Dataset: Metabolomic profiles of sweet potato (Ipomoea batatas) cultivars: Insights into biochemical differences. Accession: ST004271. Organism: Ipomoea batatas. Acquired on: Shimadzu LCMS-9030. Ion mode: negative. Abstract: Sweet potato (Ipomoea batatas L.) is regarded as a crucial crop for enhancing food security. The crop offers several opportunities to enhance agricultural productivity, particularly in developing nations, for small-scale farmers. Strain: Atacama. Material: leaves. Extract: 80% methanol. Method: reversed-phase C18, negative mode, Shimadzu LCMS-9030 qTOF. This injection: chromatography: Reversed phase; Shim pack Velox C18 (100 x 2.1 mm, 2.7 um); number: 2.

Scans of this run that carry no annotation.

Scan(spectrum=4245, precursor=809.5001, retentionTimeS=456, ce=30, peak_list=[(500.4223,100)])

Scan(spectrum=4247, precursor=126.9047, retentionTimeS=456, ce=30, peak_list=[(126.9050,100)])

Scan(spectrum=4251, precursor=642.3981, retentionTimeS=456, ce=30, peak_list=[(279.2325,10),(344.1453,16),(362.1562,100),(363.1624,18),(642.3960,43)])

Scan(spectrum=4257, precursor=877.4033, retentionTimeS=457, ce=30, peak_list=[(161.0221,12),(173.0466,29),(179.0374,11),(513.1077,9),(715.3734,100),(877.4084,54)])

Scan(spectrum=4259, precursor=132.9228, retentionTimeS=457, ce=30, peak_list=[(100.9332,100)])

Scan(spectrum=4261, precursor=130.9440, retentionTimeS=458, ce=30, peak_list=[(100.9330,100)])

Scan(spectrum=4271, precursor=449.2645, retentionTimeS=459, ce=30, peak_list=[(100.9334,3),(279.2328,13),(280.2369,8),(281.2483,100)])

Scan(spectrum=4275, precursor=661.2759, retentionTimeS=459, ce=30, peak_list=[(152.9958,81),(171.0064,100),(433.2362,33),(473.5181,19)])

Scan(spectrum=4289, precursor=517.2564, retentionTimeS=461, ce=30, peak_list=[(281.2489,100)])

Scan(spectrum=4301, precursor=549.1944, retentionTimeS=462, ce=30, peak_list=[(164.9036,66),(164.9963,53),(167.0120,42),(178.8835,79),(178.9203,32),(193.9081,100),(194.9141,55),(423.2537,49)])

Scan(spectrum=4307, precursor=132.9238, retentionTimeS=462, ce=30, peak_list=[(100.9327,100)])

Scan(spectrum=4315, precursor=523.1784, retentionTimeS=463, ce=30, peak_list=[(164.9061,90),(178.8848,46),(178.9207,50),(193.9079,100),(194.9151,64),(355.1599,31),(523.1767,54)])

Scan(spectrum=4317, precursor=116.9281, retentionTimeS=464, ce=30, peak_list=[(100.9259,100)])

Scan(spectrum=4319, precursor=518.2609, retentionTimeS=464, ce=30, peak_list=[(190.8858,3),(281.2481,35),(282.2518,100)])

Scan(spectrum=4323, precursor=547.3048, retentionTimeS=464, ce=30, peak_list=[(100.9325,8),(281.2502,87),(379.2866,100)])

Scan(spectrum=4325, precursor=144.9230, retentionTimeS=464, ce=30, peak_list=[(100.9330,100)])

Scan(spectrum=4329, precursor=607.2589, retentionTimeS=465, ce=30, peak_list=[(472.2272,59),(487.2512,100),(513.2316,18),(531.2432,62)])

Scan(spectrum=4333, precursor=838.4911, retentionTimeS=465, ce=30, peak_list=[(838.4869,100)])

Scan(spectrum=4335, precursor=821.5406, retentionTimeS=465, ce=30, peak_list=[(277.2187,100),(278.2230,97)])

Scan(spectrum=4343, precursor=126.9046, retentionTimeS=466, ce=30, peak_list=[(126.9049,100)])

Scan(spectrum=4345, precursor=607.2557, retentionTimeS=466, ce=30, peak_list=[(423.4903,21),(472.2289,77),(487.2531,97),(504.2534,25),(531.2441,100)])

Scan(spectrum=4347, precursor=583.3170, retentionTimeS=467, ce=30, peak_list=[(583.3177,100)])

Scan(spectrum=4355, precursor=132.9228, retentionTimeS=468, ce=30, peak_list=[(100.9354,100)])

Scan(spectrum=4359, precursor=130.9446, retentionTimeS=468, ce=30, peak_list=[(100.9334,100)])

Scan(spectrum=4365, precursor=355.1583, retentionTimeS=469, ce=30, peak_list=[(100.9329,27),(116.9280,100)])

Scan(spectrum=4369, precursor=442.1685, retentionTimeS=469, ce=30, peak_list=[(309.1890,29),(353.1795,100),(397.1685,31)])

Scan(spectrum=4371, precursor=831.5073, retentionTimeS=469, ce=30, peak_list=[(277.2200,7),(831.5059,100)])

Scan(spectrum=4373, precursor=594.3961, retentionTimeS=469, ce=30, peak_list=[(255.2330,9),(338.1549,100),(594.3965,57)])

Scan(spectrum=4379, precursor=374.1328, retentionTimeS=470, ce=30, peak_list=[(103.9120,69),(118.9007,91),(119.9085,100)])

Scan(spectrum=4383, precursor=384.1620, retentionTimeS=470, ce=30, peak_list=[(255.2372,100)])

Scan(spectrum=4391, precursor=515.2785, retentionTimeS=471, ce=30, peak_list=[(167.0144,9),(173.0448,15),(191.0547,15),(279.2278,14),(279.2361,13),(347.2600,100)])

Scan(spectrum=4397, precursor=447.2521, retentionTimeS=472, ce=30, peak_list=[(279.2340,100)])

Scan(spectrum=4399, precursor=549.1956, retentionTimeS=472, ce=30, peak_list=[(164.9053,90),(193.9041,74),(287.0729,38),(549.1933,100)])

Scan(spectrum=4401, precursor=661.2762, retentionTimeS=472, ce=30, peak_list=[(152.9964,48),(171.0057,100),(661.2802,49)])

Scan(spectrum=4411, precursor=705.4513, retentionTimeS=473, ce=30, peak_list=[(277.2174,100)])

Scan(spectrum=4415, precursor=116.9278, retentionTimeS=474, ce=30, peak_list=[(100.9253,100)])

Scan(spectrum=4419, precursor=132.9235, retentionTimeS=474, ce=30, peak_list=[(100.9337,100)])

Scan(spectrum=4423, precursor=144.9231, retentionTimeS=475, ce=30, peak_list=[(100.9327,100)])

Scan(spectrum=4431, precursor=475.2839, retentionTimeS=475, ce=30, peak_list=[(307.2641,100)])

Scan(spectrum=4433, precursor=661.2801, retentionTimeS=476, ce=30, peak_list=[(152.9957,100)])

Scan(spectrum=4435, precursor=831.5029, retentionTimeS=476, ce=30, peak_list=[(831.5079,100)])

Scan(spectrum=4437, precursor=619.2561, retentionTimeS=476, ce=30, peak_list=[(518.1971,100),(532.2126,13),(533.2207,59)])

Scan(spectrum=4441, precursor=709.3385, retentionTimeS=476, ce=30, peak_list=[(192.0406,27),(193.0520,44),(347.2600,16),(349.2766,100),(515.2734,22),(517.2969,49)])

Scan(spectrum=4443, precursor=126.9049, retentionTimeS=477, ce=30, peak_list=[(126.9032,100)])

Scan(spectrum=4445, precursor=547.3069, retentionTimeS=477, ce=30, peak_list=[(281.2507,25),(379.2861,100)])

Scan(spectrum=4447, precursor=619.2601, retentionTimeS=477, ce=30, peak_list=[(459.1816,9),(518.1971,100),(532.2146,13),(533.2194,84),(587.2286,9),(619.2600,26)])

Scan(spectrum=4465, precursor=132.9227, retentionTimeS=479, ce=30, peak_list=[(100.9329,100)])

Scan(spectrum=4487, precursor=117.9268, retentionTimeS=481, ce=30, peak_list=[(100.9265,100)])

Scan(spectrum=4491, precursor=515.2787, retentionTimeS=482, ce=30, peak_list=[(135.0432,5),(173.0459,8),(179.0355,10),(347.2596,100)])

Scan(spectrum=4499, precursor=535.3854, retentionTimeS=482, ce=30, peak_list=[(485.0678,100)])

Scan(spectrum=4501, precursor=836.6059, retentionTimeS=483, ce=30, peak_list=[(396.3508,41),(800.6241,100)])

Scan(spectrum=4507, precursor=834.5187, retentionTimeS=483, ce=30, peak_list=[(834.5232,100)])

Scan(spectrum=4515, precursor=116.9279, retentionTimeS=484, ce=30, peak_list=[(100.9253,100)])

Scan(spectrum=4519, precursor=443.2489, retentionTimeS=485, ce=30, peak_list=[(359.1562,100),(427.2170,39)])

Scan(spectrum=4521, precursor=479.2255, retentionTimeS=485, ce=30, peak_list=[(479.3609,100)])

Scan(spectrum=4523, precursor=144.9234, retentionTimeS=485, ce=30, peak_list=[(100.9329,100),(101.1623,22)])

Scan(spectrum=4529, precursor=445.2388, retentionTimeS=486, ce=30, peak_list=[(277.2172,100),(361.1487,65)])

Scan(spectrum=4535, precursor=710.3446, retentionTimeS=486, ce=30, peak_list=[(193.0516,90),(349.2748,49),(350.2764,100),(518.3002,42)])

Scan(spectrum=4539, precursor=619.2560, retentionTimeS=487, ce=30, peak_list=[(518.1956,100),(533.2227,96),(619.2549,41)])

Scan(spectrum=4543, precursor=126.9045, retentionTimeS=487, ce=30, peak_list=[(126.9046,100)])

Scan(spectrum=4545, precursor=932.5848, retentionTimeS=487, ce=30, peak_list=[(130.9436,100)])

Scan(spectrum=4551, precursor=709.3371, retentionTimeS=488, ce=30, peak_list=[(192.0402,25),(193.0506,50),(347.2602,26),(349.2745,100),(515.2836,12),(517.2965,47)])

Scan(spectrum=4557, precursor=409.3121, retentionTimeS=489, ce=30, peak_list=[(335.2396,8),(409.3109,100)])

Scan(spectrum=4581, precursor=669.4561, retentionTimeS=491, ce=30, peak_list=[(255.2332,100),(391.2283,32)])

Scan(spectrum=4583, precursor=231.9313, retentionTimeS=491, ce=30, peak_list=[(207.4967,100)])

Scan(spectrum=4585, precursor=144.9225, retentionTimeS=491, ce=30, peak_list=[(100.9331,100)])

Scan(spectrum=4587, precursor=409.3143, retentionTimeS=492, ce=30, peak_list=[(335.2397,11),(409.3120,100)])

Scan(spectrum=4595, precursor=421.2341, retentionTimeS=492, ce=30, peak_list=[(185.0224,100)])

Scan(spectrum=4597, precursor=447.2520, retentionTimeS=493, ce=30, peak_list=[(279.2331,100)])

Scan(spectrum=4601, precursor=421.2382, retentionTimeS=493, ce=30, peak_list=[(185.0222,100)])

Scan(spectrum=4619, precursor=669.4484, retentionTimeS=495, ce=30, peak_list=[(152.9933,26),(255.2333,100),(277.2184,27),(409.2313,16)])

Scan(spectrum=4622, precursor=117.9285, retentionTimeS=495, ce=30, peak_list=[(100.9250,100)])

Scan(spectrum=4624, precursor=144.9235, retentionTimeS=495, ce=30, peak_list=[(100.9331,100)])

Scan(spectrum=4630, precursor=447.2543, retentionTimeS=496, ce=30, peak_list=[(279.2339,100)])
